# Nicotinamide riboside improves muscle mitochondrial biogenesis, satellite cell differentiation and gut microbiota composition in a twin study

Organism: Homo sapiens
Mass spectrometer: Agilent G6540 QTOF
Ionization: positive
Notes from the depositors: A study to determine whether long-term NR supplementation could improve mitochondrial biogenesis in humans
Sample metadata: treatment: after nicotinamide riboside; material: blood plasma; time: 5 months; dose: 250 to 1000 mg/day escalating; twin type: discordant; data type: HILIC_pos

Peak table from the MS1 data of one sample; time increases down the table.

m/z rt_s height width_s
208.170 13 4.3e2 11
234.099 13 6.1e2 7
290.286 13 5.5e2 15
421.353 13 4.3e2 12
150.112 13 4.1e2 7
228.230 13 3.7e2 6
333.300 14 1.2e3 20
366.368 14 6.9e2 9
209.164 14 6.5e2 6
213.195 14 5.7e2 10
141.102 14 4.7e2 13
406.204 14 3.8e2 13
226.180 15 1.2e3 6
167.118 15 5.0e2 10
290.283 15 4.3e2 6
213.145 15 6.2e2 8
266.224 16 7.5e2 18
289.290 16 4.6e2 6
178.123 16 4.4e2 7
128.082 16 3.8e2 10
262.253 16 8.4e2 9
251.184 16 4.8e2 9
141.957 16 4.2e2 4
174.125 16 4.1e2 10
711.211 16 4.0e2 5
195.186 17 7.9e2 4
137.070 17 7.2e2 6
300.204 17 6.3e2 13
407.337 17 4.0e2 17
208.135 18 5.1e2 2
396.361 18 4.5e2 6
230.175 18 4.3e2 7
426.339 18 4.0e2 5
134.096 18 8.3e2 2
572.461 18 5.8e2 4
213.198 18 5.6e2 9
223.989 18 5.4e2 7
152.102 18 5.2e2 4
243.207 19 7.0e2 10
115.086 19 4.3e2 5
